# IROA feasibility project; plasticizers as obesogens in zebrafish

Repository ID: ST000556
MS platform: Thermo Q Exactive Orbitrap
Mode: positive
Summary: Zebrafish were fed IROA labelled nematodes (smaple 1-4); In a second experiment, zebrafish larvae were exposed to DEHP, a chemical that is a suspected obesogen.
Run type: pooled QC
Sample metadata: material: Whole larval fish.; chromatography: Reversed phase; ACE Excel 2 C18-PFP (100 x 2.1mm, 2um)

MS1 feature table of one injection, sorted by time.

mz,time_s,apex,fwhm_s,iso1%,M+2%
247.108,553,3.6e5,2,13,13
157.086,553,2.8e5,2,-,-
258.143,553,1.5e5,2,-,-
229.143,553,1.4e5,3,-,-
242.138,553,7.5e5,3,13,-
227.128,553,1.5e5,6,-,-
155.106,553,5.4e5,2,11,-
202.144,553,5.2e5,2,12,-
225.112,553,2.6e5,5,-,-
459.190,553,3.2e5,1,25,-
167.106,553,2.7e5,6,13,-
127.112,553,1.7e5,3,-,-
465.207,553,5.1e5,1,22,-
277.103,553,3.5e5,1,-,-
235.093,554,1.2e6,2,11,-
247.093,554,5.0e5,5,-,-
230.138,554,4.9e5,2,13,-
283.050,554,2.7e5,4,-,-
166.568,554,2.0e5,5,-,-
127.039,554,1.9e5,2,-,-
134.546,554,1.1e6,4,-,-
231.123,554,7.6e5,2,14,-
156.063,554,1.8e5,4,-,-
228.599,554,1.4e6,3,-,-
302.638,554,4.4e5,3,35,-
74.060,554,3.6e5,42,-,-
253.104,554,3.2e5,2,-,-
121.101,554,2.8e5,2,-,-
175.133,554,2.6e5,2,-,-
399.185,554,3.5e5,2,-,-
111.080,554,3.0e5,3,-,-
210.082,554,2.3e5,3,30,-
101.096,554,1.8e5,2,-,-
293.135,554,1.5e5,2,-,-
83.085,554,1.3e6,2,9,-
431.135,554,4.4e5,2,19,29
443.162,554,4.0e5,3,23,-
81.070,554,3.3e5,2,-,-
79.054,554,2.8e5,2,-,-
117.070,554,2.6e5,2,-,-
